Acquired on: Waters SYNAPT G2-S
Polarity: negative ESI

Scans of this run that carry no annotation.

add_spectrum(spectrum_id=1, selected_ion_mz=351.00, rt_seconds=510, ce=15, mz_array=[160.057, 153.055, 265.145, 240.282, 106.044, 134.038, 104.961, 262.101, 281.048, 148.953, 163.112, 332.193, 340.103, 135.046, 150.948, 209.062, 183.016, 191.039, 235.078, 264.027, 151.040, 137.025, 142.943, 285.067, 121.029, 260.839, 268.847, 239.080], intensity_array=[100, 94, 87, 85, 83, 69, 67, 67, 67, 67, 65, 65, 65, 62, 62, 56, 54, 54, 54, 54, 52, 52, 50, 50, 46, 46, 46, 44])

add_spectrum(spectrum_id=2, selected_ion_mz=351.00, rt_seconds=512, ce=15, mz_array=[108.049, 150.036, 291.124, 171.986, 150.946, 268.829, 148.958, 138.997, 292.815, 293.157, 148.951, 215.020, 212.813, 217.162, 230.986, 282.985, 150.889, 158.983, 177.093, 204.149, 216.991, 104.964, 249.822, 234.862, 344.754, 217.892, 146.874, 175.872], intensity_array=[100, 66, 64, 50, 41, 40, 35, 33, 33, 33, 32, 32, 31, 31, 31, 31, 30, 30, 29, 29, 28, 27, 27, 25, 25, 24, 23, 22])

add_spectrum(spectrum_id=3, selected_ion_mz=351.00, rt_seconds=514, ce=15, mz_array=[289.220, 218.877, 171.112, 148.957, 288.201, 321.773, 156.898, 267.065, 203.142, 198.867, 333.214, 191.018, 277.844, 170.060, 253.195, 186.933, 233.142, 162.022, 171.044, 190.134, 117.930, 136.895, 160.978, 171.122, 175.110, 243.176, 218.867, 225.167], intensity_array=[100, 60, 54, 51, 48, 43, 42, 38, 37, 36, 34, 33, 33, 32, 32, 31, 31, 30, 30, 30, 29, 29, 29, 29, 29, 29, 28, 28])

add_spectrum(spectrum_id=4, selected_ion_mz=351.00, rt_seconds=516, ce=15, mz_array=[200.075, 306.257, 309.189, 115.918, 287.212, 115.923, 178.992, 287.056, 265.156, 139.005, 167.955, 118.968, 159.982, 287.031, 241.188, 287.037, 114.989, 276.089, 156.939, 189.133, 247.049, 158.023, 216.111, 242.990, 114.903, 117.072, 236.139, 313.103], intensity_array=[100, 82, 71, 68, 60, 58, 54, 53, 50, 50, 50, 45, 45, 44, 41, 39, 37, 36, 35, 33, 33, 32, 32, 32, 30, 30, 28, 28])

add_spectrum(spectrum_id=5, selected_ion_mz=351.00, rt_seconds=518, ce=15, mz_array=[265.917, 165.055, 148.952, 121.070, 227.022, 310.075, 104.963, 211.040, 282.174, 154.898, 143.071, 158.980, 220.143, 226.004, 120.955, 216.997, 284.960, 334.153, 201.131, 102.955, 230.049, 257.188, 167.216, 234.860, 195.067, 238.895, 265.146, 267.058], intensity_array=[100, 92, 90, 75, 58, 58, 56, 50, 50, 47, 46, 46, 46, 46, 45, 45, 45, 45, 44, 43, 37, 37, 36, 36, 35, 35, 34, 34])

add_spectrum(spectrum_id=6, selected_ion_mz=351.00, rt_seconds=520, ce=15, mz_array=[165.980, 207.965, 148.951, 260.847, 118.993, 183.887, 134.005, 135.905, 265.150, 113.021, 190.134, 172.992, 297.152, 135.046, 181.088, 183.214, 218.909, 257.200, 109.030, 134.012, 233.890, 145.065, 183.012, 267.175, 125.899, 128.902, 266.794, 269.295], intensity_array=[100, 13, 11, 8, 8, 8, 7, 6, 6, 5, 5, 5, 4, 4, 4, 4, 4, 4, 4, 3, 3, 3, 3, 3, 3, 3, 3, 3])

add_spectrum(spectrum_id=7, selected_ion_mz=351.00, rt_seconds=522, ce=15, mz_array=[165.980, 166.984, 134.008, 151.016, 266.996, 207.968, 167.975, 104.986, 333.206, 218.909, 170.990, 241.161, 165.089, 325.183, 184.882, 116.929, 195.905, 271.235], intensity_array=[100, 5, 4, 3, 3, 2, 2, 2, 2, 2, 2, 1, 1, 1, 1, 1, 1, 1])

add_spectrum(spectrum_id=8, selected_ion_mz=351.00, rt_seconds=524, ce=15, mz_array=[165.980, 197.120, 134.008, 304.980, 265.152, 315.197, 150.888, 207.967, 255.834, 148.960, 307.167, 246.822, 291.776, 167.973, 189.125, 342.172, 118.995, 243.127, 273.077, 162.982, 284.929, 218.902, 286.965, 277.968, 158.978, 171.117, 146.026, 104.961], intensity_array=[100, 8, 8, 5, 4, 4, 3, 3, 3, 3, 3, 3, 3, 3, 3, 3, 3, 2, 2, 2, 2, 2, 2, 2, 2, 2, 2, 2])

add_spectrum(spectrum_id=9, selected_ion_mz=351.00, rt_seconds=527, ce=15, mz_array=[110.070, 271.208, 265.151, 258.094, 205.041, 150.949, 297.152, 164.927, 166.924, 337.016, 164.121, 110.074, 240.845, 321.837, 204.147, 216.946, 234.861, 198.987, 234.151, 148.951, 174.956, 116.930, 126.062, 205.007, 333.204, 271.257, 150.034, 185.025], intensity_array=[100, 87, 85, 67, 55, 54, 48, 46, 46, 45, 43, 41, 39, 39, 38, 36, 36, 33, 33, 32, 32, 31, 31, 30, 30, 29, 28, 28])

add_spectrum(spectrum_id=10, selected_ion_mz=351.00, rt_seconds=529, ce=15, mz_array=[185.150, 148.952, 311.173, 156.897, 224.136, 334.209, 212.952, 214.877, 191.109, 272.021, 136.088, 289.798, 294.978, 284.935, 163.115, 109.070, 251.002, 225.226, 165.136, 166.922, 286.972, 171.117, 154.904, 164.929, 323.155, 102.949, 154.989, 168.033], intensity_array=[100, 97, 79, 65, 48, 39, 36, 35, 32, 32, 32, 32, 30, 29, 29, 28, 28, 27, 26, 26, 25, 25, 24, 24, 23, 21, 21, 21])

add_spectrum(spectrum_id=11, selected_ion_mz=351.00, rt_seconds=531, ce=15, mz_array=[165.980, 148.951, 148.930, 164.930, 109.066, 149.028, 228.040, 166.925, 118.994, 146.941, 137.007, 244.179, 292.871, 147.872, 206.828, 207.103, 222.051, 146.993, 164.115, 234.862, 116.933, 103.920, 134.038, 261.000, 112.907, 218.874, 235.129, 258.893], intensity_array=[100, 95, 92, 86, 74, 73, 73, 70, 64, 63, 62, 52, 51, 48, 48, 47, 45, 44, 44, 44, 43, 41, 41, 40, 38, 38, 38, 37])

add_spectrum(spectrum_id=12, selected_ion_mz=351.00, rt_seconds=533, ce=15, mz_array=[195.947, 149.955, 240.148, 262.165, 253.157, 104.954, 139.950, 218.877, 205.110, 309.183, 335.149, 185.093, 104.965, 250.932, 228.992, 311.923, 149.100, 269.001, 162.101, 280.839, 218.903, 204.082, 307.835, 151.081, 210.096, 236.805, 306.028, 184.890], intensity_array=[100, 95, 88, 81, 76, 75, 75, 68, 64, 63, 63, 61, 60, 60, 59, 59, 57, 55, 51, 49, 48, 47, 47, 45, 45, 44, 43, 41])

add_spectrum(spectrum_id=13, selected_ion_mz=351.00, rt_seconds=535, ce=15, mz_array=[265.148, 118.992, 172.091, 121.066, 163.075, 158.979, 188.873, 104.967, 263.157, 333.148, 249.109, 150.949, 250.126, 332.204, 241.216, 148.959, 314.969, 303.068, 110.036, 183.057, 125.096, 172.992, 271.225, 302.786, 333.200, 241.221, 217.089, 261.833], intensity_array=[100, 98, 89, 65, 65, 64, 64, 56, 54, 53, 52, 49, 49, 48, 47, 46, 44, 41, 39, 38, 36, 36, 35, 35, 35, 34, 34, 34])

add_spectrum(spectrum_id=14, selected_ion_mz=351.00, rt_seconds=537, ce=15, mz_array=[265.157, 347.149, 176.901, 267.045, 150.889, 215.182, 135.082, 249.115, 219.189, 208.985, 137.012, 285.967, 296.045, 214.933, 146.961, 222.127, 131.051, 172.883, 289.187, 176.116, 254.094, 286.001, 123.082, 148.948, 218.880, 235.138, 271.172, 215.853], intensity_array=[100, 95, 85, 85, 72, 58, 55, 54, 51, 50, 49, 48, 48, 45, 43, 42, 40, 40, 39, 38, 38, 38, 37, 37, 37, 37, 34, 33])

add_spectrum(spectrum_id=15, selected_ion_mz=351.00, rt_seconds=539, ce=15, mz_array=[222.122, 148.949, 282.805, 345.230, 293.136, 170.871, 207.107, 248.070, 287.201, 218.834, 315.201, 292.074, 232.105, 306.821, 227.005, 265.149, 306.927, 221.121, 274.166, 282.184, 209.899, 150.100, 214.858, 216.942, 227.045, 311.031, 229.127, 251.098], intensity_array=[100, 85, 55, 51, 50, 49, 49, 48, 45, 44, 44, 42, 41, 41, 40, 40, 40, 38, 37, 37, 36, 35, 33, 33, 33, 33, 32, 32])

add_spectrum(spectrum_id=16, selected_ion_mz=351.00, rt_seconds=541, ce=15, mz_array=[309.207, 193.122, 171.104, 165.130, 207.073, 309.187, 335.229, 189.128, 273.218, 184.919, 247.207, 265.217, 299.200, 222.123, 192.904, 221.116, 147.087, 172.976, 222.166, 148.955, 291.209, 194.929, 202.908, 188.999, 271.211, 213.993, 249.085, 337.173], intensity_array=[100, 96, 85, 70, 66, 65, 65, 64, 60, 59, 47, 47, 47, 42, 40, 40, 37, 37, 37, 36, 35, 32, 31, 30, 30, 29, 29, 29])

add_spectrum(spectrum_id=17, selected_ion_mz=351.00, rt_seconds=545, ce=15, mz_array=[271.209, 189.130, 315.198, 333.209, 272.212, 175.114, 316.202, 217.161, 235.135, 334.213, 190.133, 109.067, 187.114, 191.145, 113.098, 204.117, 135.082, 163.114, 121.067, 233.120, 161.098, 159.083, 173.098, 174.106, 269.192, 273.215, 203.145, 217.125], intensity_array=[100, 29, 23, 20, 19, 8, 5, 5, 4, 4, 4, 3, 3, 3, 3, 3, 2, 2, 2, 2, 2, 2, 2, 2, 2, 2, 1, 1])

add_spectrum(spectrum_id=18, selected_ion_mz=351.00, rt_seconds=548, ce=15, mz_array=[271.209, 315.199, 189.130, 333.209, 272.212, 175.114, 316.202, 334.213, 190.133, 217.161, 235.136, 109.067, 191.145, 113.098, 204.118, 187.114, 233.120, 273.215, 163.114, 135.083, 121.066, 161.098, 174.107, 269.193, 173.099, 217.125, 159.082, 203.145], intensity_array=[100, 27, 26, 23, 19, 7, 5, 5, 4, 4, 4, 3, 2, 2, 2, 2, 2, 2, 2, 2, 2, 2, 1, 1, 1, 1, 1, 1])

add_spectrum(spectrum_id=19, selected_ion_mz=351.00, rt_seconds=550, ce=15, mz_array=[271.209, 315.199, 189.130, 333.209, 272.212, 175.114, 316.203, 334.213, 217.161, 235.135, 190.133, 109.066, 233.119, 204.117, 187.114, 191.145, 273.215, 113.097, 174.106, 163.114, 229.086, 207.104, 206.132, 135.082, 121.066, 173.098, 161.098, 269.192], intensity_array=[100, 28, 26, 25, 19, 6, 6, 6, 4, 4, 4, 3, 3, 2, 2, 2, 2, 2, 2, 2, 2, 1, 1, 1, 1, 1, 1, 1])

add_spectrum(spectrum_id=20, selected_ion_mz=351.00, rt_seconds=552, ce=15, mz_array=[271.208, 189.130, 315.199, 333.209, 272.212, 175.114, 316.202, 217.162, 190.133, 113.098, 334.213, 235.136, 233.120, 109.067, 204.116, 229.085, 187.114, 174.107, 191.146, 135.082, 269.193, 273.216, 173.098, 161.098, 159.083, 206.133, 207.104, 121.067], intensity_array=[100, 31, 28, 23, 20, 9, 6, 5, 4, 4, 4, 4, 4, 3, 3, 3, 3, 3, 3, 2, 2, 2, 2, 2, 2, 2, 2, 2])

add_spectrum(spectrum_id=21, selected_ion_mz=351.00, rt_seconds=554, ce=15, mz_array=[271.209, 189.130, 315.199, 333.210, 272.211, 175.114, 316.202, 334.213, 190.134, 217.161, 235.135, 187.114, 191.146, 229.086, 233.120, 135.082, 113.098, 269.193, 204.116, 206.132, 174.106, 273.216, 109.067, 207.104, 163.114, 173.099, 337.184, 161.097], intensity_array=[100, 30, 27, 23, 21, 7, 6, 6, 5, 5, 5, 4, 4, 3, 3, 3, 3, 3, 3, 3, 3, 3, 2, 2, 2, 2, 2, 2])

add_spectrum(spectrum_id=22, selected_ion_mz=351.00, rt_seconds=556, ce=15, mz_array=[271.208, 315.199, 189.130, 333.209, 272.212, 175.114, 235.136, 316.203, 190.133, 204.117, 334.212, 217.162, 109.066, 113.098, 229.087, 173.098, 233.121, 161.098, 163.114, 269.192, 191.144, 135.083, 273.215, 187.112, 159.082, 206.133, 337.181, 187.117], intensity_array=[100, 27, 26, 22, 19, 7, 6, 6, 5, 4, 4, 4, 4, 4, 4, 3, 3, 2, 2, 2, 2, 2, 2, 2, 2, 2, 2, 2])

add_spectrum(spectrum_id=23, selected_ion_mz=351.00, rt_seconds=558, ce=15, mz_array=[271.208, 189.129, 333.210, 315.198, 272.212, 175.114, 316.202, 334.212, 204.118, 217.162, 190.133, 187.114, 163.113, 109.066, 235.134, 229.086, 207.104, 113.098, 135.083, 233.120, 337.180, 204.114, 206.132, 121.067, 273.213, 203.146, 317.206, 269.197], intensity_array=[100, 32, 25, 24, 21, 8, 8, 6, 5, 5, 5, 5, 4, 4, 4, 4, 3, 3, 3, 2, 2, 2, 2, 2, 2, 2, 2, 2])

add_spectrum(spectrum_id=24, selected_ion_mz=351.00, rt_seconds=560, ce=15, mz_array=[271.209, 315.198, 272.213, 189.130, 333.209, 175.114, 334.212, 235.135, 316.202, 229.086, 190.132, 273.214, 187.115, 191.144, 233.119, 217.162, 204.118, 121.067, 337.180, 109.065, 135.081, 113.097, 229.160, 163.115, 188.118, 174.106, 159.082, 171.120], intensity_array=[100, 28, 28, 28, 28, 9, 6, 6, 6, 4, 4, 4, 4, 4, 4, 3, 3, 3, 3, 2, 2, 2, 2, 2, 2, 2, 2, 2])

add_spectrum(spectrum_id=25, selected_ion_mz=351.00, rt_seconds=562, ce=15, mz_array=[271.209, 315.199, 189.130, 333.208, 272.211, 175.113, 190.134, 333.215, 316.202, 334.212, 229.085, 235.134, 217.160, 173.100, 233.118, 187.114, 113.099, 109.067, 335.212, 217.124, 174.104, 273.212, 163.116, 209.119, 121.067, 135.082, 159.081, 188.120], intensity_array=[100, 32, 32, 21, 20, 9, 7, 7, 7, 6, 6, 5, 4, 4, 4, 4, 3, 3, 3, 3, 2, 2, 2, 2, 2, 2, 2, 2])

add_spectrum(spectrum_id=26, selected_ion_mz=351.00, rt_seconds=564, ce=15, mz_array=[271.208, 189.129, 333.210, 315.199, 272.212, 334.214, 316.201, 235.136, 217.160, 175.113, 109.066, 190.134, 191.144, 113.098, 135.081, 229.085, 204.116, 207.103, 233.119, 187.115, 163.115, 209.116, 206.133, 175.117, 273.219, 273.211, 137.098, 185.118], intensity_array=[100, 34, 29, 28, 18, 12, 11, 9, 7, 6, 6, 6, 6, 5, 5, 5, 5, 4, 4, 4, 3, 3, 3, 3, 3, 3, 3, 2])

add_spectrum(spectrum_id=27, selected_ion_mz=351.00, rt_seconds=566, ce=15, mz_array=[271.209, 333.209, 315.199, 189.130, 272.212, 175.114, 135.083, 334.212, 316.200, 113.098, 109.067, 204.119, 191.147, 217.162, 232.151, 203.145, 137.099, 163.113, 217.125, 187.115, 207.106, 297.190, 233.121, 235.136, 272.220, 183.010, 167.015, 335.215], intensity_array=[100, 51, 35, 22, 16, 12, 9, 7, 7, 7, 6, 6, 5, 4, 4, 4, 4, 4, 4, 4, 3, 3, 3, 3, 3, 3, 3, 3])

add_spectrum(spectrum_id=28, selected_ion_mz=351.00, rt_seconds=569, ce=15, mz_array=[271.209, 333.210, 189.130, 315.199, 272.212, 175.115, 334.212, 337.182, 190.133, 316.198, 163.114, 191.146, 207.105, 173.098, 217.163, 159.084, 196.946, 156.060, 109.066, 254.203, 269.193, 163.154, 190.104, 233.123, 120.961, 137.098, 177.091, 238.863], intensity_array=[100, 39, 39, 35, 20, 15, 11, 8, 6, 6, 6, 5, 5, 5, 4, 4, 4, 4, 3, 3, 3, 3, 3, 3, 3, 3, 3, 2])

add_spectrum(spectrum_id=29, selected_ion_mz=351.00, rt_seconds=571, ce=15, mz_array=[271.208, 189.130, 333.212, 315.199, 316.203, 189.134, 229.086, 109.068, 207.105, 148.952, 175.113, 272.211, 186.109, 163.113, 265.151, 235.135, 293.185, 204.117, 203.113, 187.115, 190.135, 233.125, 281.158, 267.045, 113.098, 139.006, 316.196, 137.096], intensity_array=[100, 35, 25, 21, 11, 11, 11, 10, 9, 8, 8, 7, 7, 6, 6, 6, 5, 5, 5, 4, 4, 4, 4, 4, 4, 4, 4, 4])

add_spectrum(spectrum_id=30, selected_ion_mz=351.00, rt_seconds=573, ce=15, mz_array=[271.210, 333.210, 272.213, 315.198, 217.162, 189.130, 235.140, 265.149, 222.124, 175.115, 148.949, 204.048, 230.165, 189.092, 204.151, 297.194, 183.013, 159.080, 172.869, 113.099, 293.178, 190.132, 224.253, 171.083, 147.082, 245.013, 255.176, 208.105], intensity_array=[100, 36, 32, 29, 21, 18, 12, 11, 7, 7, 6, 6, 6, 6, 6, 6, 5, 5, 5, 5, 5, 5, 5, 5, 5, 5, 4, 4])

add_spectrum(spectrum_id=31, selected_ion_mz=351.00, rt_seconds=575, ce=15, mz_array=[271.209, 189.130, 315.200, 333.211, 109.067, 272.211, 316.203, 175.113, 190.136, 217.164, 265.154, 334.214, 163.114, 229.098, 333.227, 290.233, 243.070, 206.129, 204.152, 183.013, 207.022, 187.113, 236.204, 217.897, 218.135, 266.154, 161.105, 267.191], intensity_array=[100, 48, 30, 24, 16, 15, 13, 11, 10, 9, 9, 8, 8, 8, 8, 7, 7, 7, 7, 7, 6, 5, 5, 5, 5, 5, 5, 5])

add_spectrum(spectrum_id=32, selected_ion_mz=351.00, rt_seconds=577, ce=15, mz_array=[271.209, 315.201, 189.130, 272.212, 235.132, 333.207, 315.210, 207.106, 132.061, 123.083, 114.989, 217.161, 237.112, 229.086, 188.123, 335.210, 175.120, 237.118, 125.097, 267.860, 113.099, 334.220, 163.150, 239.070, 189.138, 316.201, 203.144, 199.860], intensity_array=[100, 56, 41, 36, 18, 17, 16, 13, 12, 12, 12, 10, 10, 9, 9, 8, 8, 7, 7, 7, 6, 6, 6, 6, 6, 6, 6, 6])

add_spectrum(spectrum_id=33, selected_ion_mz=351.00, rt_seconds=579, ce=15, mz_array=[229.086, 271.209, 204.117, 337.181, 255.102, 315.201, 272.209, 189.132, 188.124, 145.067, 309.183, 241.090, 228.078, 257.157, 206.133, 161.061, 333.215, 241.084, 175.113, 205.121, 183.107, 101.042, 119.051, 207.103, 281.159, 284.104, 143.091, 159.083], intensity_array=[100, 68, 49, 36, 19, 17, 15, 11, 10, 9, 8, 8, 8, 7, 7, 7, 7, 6, 6, 6, 6, 5, 5, 5, 5, 5, 4, 4])

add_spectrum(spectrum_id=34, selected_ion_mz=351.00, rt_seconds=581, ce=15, mz_array=[229.087, 271.209, 337.179, 204.118, 255.101, 241.085, 333.209, 189.128, 228.079, 272.210, 258.161, 214.137, 335.169, 133.066, 206.133, 185.100, 159.082, 171.044, 109.066, 334.224, 135.045, 315.202, 135.083, 205.129, 207.026, 162.066, 175.118, 209.123], intensity_array=[100, 29, 26, 25, 14, 8, 7, 6, 5, 5, 4, 4, 4, 4, 3, 3, 3, 3, 3, 3, 3, 3, 2, 2, 2, 2, 2, 2])

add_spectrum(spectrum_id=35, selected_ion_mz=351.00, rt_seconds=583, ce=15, mz_array=[271.210, 204.117, 229.085, 272.212, 315.200, 189.130, 229.092, 337.185, 337.179, 175.116, 229.974, 271.049, 335.166, 163.118, 257.117, 183.016, 159.082, 323.106, 161.097, 235.138, 218.128, 269.195, 259.136, 254.091, 255.102, 333.215, 211.077, 316.200], intensity_array=[100, 64, 51, 44, 37, 34, 33, 26, 20, 19, 18, 18, 17, 17, 17, 16, 16, 15, 14, 14, 14, 14, 14, 14, 13, 13, 13, 13])

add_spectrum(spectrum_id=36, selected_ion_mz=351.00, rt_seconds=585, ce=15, mz_array=[271.209, 272.214, 189.131, 229.085, 333.213, 235.136, 315.190, 276.063, 315.200, 148.949, 241.087, 172.869, 271.219, 275.170, 316.208, 268.105, 190.136, 293.990, 293.180, 247.944, 229.120, 161.005, 236.106, 113.098, 203.180, 253.859, 183.016, 217.848], intensity_array=[100, 58, 43, 43, 28, 24, 17, 16, 15, 15, 15, 14, 13, 11, 11, 10, 9, 9, 9, 9, 9, 8, 8, 8, 7, 7, 7, 7])

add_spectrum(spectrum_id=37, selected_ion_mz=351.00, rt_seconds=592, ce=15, mz_array=[271.210, 189.131, 271.217, 333.207, 265.145, 192.877, 215.146, 148.948, 217.897, 337.004, 148.957, 229.087, 272.211, 207.103, 255.106, 283.140, 187.112, 329.236, 156.991, 315.204, 240.893, 315.195, 258.988, 316.205, 203.097, 207.001, 297.158, 147.081], intensity_array=[100, 35, 28, 27, 17, 13, 13, 12, 11, 11, 11, 11, 11, 10, 10, 10, 10, 9, 9, 9, 8, 8, 8, 8, 8, 7, 7, 6])

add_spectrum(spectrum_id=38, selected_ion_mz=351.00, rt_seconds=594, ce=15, mz_array=[271.206, 333.206, 225.060, 293.180, 265.149, 207.020, 187.000, 313.182, 122.006, 213.200, 216.941, 189.131, 147.010, 218.907, 296.146, 175.113, 284.145, 183.013, 269.084, 272.215, 109.067, 152.078, 116.928, 150.139, 154.901, 204.116, 170.003, 183.025], intensity_array=[100, 33, 18, 17, 16, 15, 14, 13, 13, 13, 13, 11, 10, 10, 9, 9, 8, 8, 8, 8, 8, 8, 8, 8, 8, 7, 7, 7])

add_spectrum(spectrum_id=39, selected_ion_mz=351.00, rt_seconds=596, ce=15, mz_array=[271.207, 333.210, 116.930, 272.212, 315.198, 265.150, 109.065, 189.126, 135.082, 183.013, 124.898, 197.193, 309.114, 311.168, 315.204, 129.036, 217.161, 191.146, 243.178, 294.786, 159.044, 206.132, 158.967, 283.129, 218.904, 281.154, 243.066, 204.148], intensity_array=[100, 31, 28, 24, 23, 21, 20, 14, 14, 13, 11, 10, 9, 9, 9, 9, 9, 9, 8, 8, 8, 8, 7, 7, 7, 7, 7, 7])

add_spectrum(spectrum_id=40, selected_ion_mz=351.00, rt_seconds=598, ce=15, mz_array=[271.207, 333.210, 189.132, 148.956, 158.982, 172.866, 315.197, 113.100, 272.219, 212.017, 190.134, 241.090, 104.957, 284.952, 229.094, 146.941, 307.134, 287.030, 207.108, 191.142, 321.029, 151.970, 208.995, 233.118, 284.927, 333.199, 136.052, 265.147], intensity_array=[100, 38, 29, 24, 20, 20, 18, 16, 15, 14, 14, 13, 13, 12, 11, 11, 11, 10, 9, 9, 9, 9, 9, 9, 8, 8, 8, 8])

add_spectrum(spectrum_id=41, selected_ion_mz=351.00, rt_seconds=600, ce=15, mz_array=[271.207, 315.198, 189.132, 265.148, 297.152, 175.113, 293.182, 229.087, 235.135, 161.095, 183.013, 272.211, 246.903, 298.204, 271.219, 266.990, 148.959, 191.145, 174.866, 160.054, 156.900, 120.955, 165.980, 104.961, 316.203, 149.903, 283.849, 333.205], intensity_array=[100, 86, 57, 41, 40, 36, 35, 28, 26, 25, 23, 22, 22, 21, 20, 20, 18, 18, 18, 17, 17, 16, 16, 16, 16, 15, 14, 14])

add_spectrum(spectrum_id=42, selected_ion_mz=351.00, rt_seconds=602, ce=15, mz_array=[271.208, 189.129, 333.208, 183.014, 272.210, 190.137, 283.142, 235.136, 315.203, 199.007, 148.957, 265.144, 139.037, 331.314, 197.029, 235.173, 237.112, 283.264, 293.180, 104.960, 120.962, 236.894, 157.015, 219.012, 141.051, 146.969, 211.048, 225.223], intensity_array=[100, 63, 60, 59, 46, 43, 41, 35, 34, 32, 30, 30, 27, 26, 25, 24, 23, 22, 21, 21, 21, 20, 19, 19, 18, 18, 17, 17])

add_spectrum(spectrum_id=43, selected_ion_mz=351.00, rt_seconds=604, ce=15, mz_array=[271.210, 333.208, 272.211, 297.155, 148.954, 189.129, 315.201, 265.152, 183.013, 251.205, 272.216, 218.906, 283.115, 189.134, 175.113, 109.067, 217.159, 106.045, 214.842, 148.960, 223.890, 157.015, 209.098, 292.065, 167.995, 332.991, 253.163, 293.183], intensity_array=[100, 34, 28, 26, 26, 25, 21, 19, 15, 12, 11, 10, 10, 10, 9, 9, 9, 8, 8, 8, 8, 8, 8, 8, 7, 7, 7, 7])

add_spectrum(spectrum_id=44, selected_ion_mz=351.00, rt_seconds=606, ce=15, mz_array=[271.208, 189.129, 315.202, 265.150, 333.210, 169.966, 212.884, 297.150, 216.941, 295.174, 183.016, 269.191, 282.255, 259.170, 127.870, 162.984, 183.021, 130.151, 251.036, 200.968, 334.212, 274.113, 287.228, 335.217, 223.177, 113.098, 206.993, 164.923], intensity_array=[100, 61, 55, 39, 23, 22, 21, 21, 20, 18, 16, 16, 16, 15, 13, 13, 13, 13, 13, 12, 12, 11, 11, 11, 11, 11, 11, 10])

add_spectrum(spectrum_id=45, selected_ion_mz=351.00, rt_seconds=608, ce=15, mz_array=[271.210, 148.950, 333.206, 265.149, 150.951, 272.210, 189.129, 316.199, 183.013, 192.136, 224.212, 315.198, 176.887, 266.995, 121.066, 115.921, 109.069, 191.145, 287.220, 184.020, 242.951, 259.264, 308.113, 266.156, 106.046, 244.072, 251.035, 216.944], intensity_array=[100, 38, 30, 23, 21, 21, 20, 17, 15, 14, 13, 13, 13, 13, 12, 12, 11, 11, 11, 10, 10, 10, 9, 9, 9, 9, 9, 9])

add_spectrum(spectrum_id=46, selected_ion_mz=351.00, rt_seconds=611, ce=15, mz_array=[271.208, 112.990, 189.131, 272.210, 183.011, 316.202, 190.133, 163.113, 113.023, 272.217, 315.200, 146.986, 217.120, 221.157, 260.995, 118.927, 253.196, 202.910, 293.182, 175.117, 249.062, 135.080, 199.007, 192.148, 315.756, 318.209, 120.958, 138.911], intensity_array=[100, 53, 32, 31, 27, 26, 23, 19, 19, 18, 15, 14, 14, 13, 12, 12, 12, 10, 10, 10, 9, 9, 9, 9, 9, 9, 9, 9])

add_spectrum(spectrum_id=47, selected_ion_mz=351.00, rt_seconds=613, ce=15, mz_array=[271.207, 225.074, 189.130, 106.042, 297.156, 271.214, 315.200, 272.216, 121.068, 116.930, 283.264, 245.961, 265.146, 186.036, 295.135, 293.181, 250.995, 265.155, 333.207, 240.156, 311.044, 104.961, 222.782, 183.010, 281.027, 297.147, 233.123, 306.980], intensity_array=[100, 38, 38, 31, 29, 27, 25, 24, 19, 19, 19, 18, 17, 17, 17, 17, 16, 16, 16, 16, 15, 15, 15, 15, 14, 13, 13, 12])

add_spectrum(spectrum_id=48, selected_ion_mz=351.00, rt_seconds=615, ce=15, mz_array=[271.211, 189.130, 315.194, 265.150, 270.059, 189.134, 175.115, 282.252, 230.170, 309.171, 235.046, 229.085, 139.001, 260.837, 345.789, 266.986, 166.027, 334.210, 183.015, 316.194, 285.211, 217.897, 246.201, 227.031, 287.062, 292.136, 135.084, 267.224], intensity_array=[100, 56, 43, 34, 32, 31, 23, 21, 21, 21, 20, 19, 18, 16, 16, 16, 15, 15, 15, 15, 15, 14, 14, 14, 14, 14, 14, 14])

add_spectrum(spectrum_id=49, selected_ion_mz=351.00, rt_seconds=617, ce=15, mz_array=[271.208, 315.196, 297.150, 282.156, 121.069, 172.860, 189.135, 218.130, 271.222, 267.033, 166.995, 163.076, 267.155, 295.137, 183.012, 208.839, 235.132, 272.216, 166.981, 176.117, 219.888, 314.988, 103.921, 136.090, 154.905, 165.981, 313.018, 189.127], intensity_array=[100, 47, 36, 33, 30, 25, 24, 21, 21, 21, 20, 19, 19, 18, 18, 18, 18, 17, 17, 16, 16, 16, 15, 15, 15, 14, 14, 14])

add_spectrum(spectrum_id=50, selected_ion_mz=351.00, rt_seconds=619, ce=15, mz_array=[271.208, 324.153, 137.100, 265.146, 272.212, 183.016, 334.211, 271.215, 315.196, 333.211, 229.087, 201.132, 148.955, 211.004, 204.116, 216.941, 190.930, 214.856, 106.958, 333.203, 175.112, 189.129, 156.895, 203.155, 325.324, 135.085, 290.050, 293.179], intensity_array=[100, 50, 41, 39, 38, 38, 37, 37, 34, 34, 25, 23, 23, 22, 22, 21, 20, 20, 18, 17, 17, 17, 16, 16, 15, 15, 14, 14])

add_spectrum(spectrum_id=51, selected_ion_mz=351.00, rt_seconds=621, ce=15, mz_array=[271.208, 189.129, 297.154, 272.213, 148.957, 297.172, 293.180, 134.157, 243.107, 294.178, 282.146, 173.024, 227.169, 163.118, 228.842, 183.010, 216.922, 216.875, 174.863, 146.967, 158.891, 130.088, 265.150, 315.195, 330.958, 218.881, 289.218, 104.996], intensity_array=[100, 34, 34, 20, 18, 15, 14, 14, 14, 12, 12, 11, 11, 10, 9, 9, 9, 8, 8, 8, 8, 7, 7, 7, 7, 7, 7, 7])
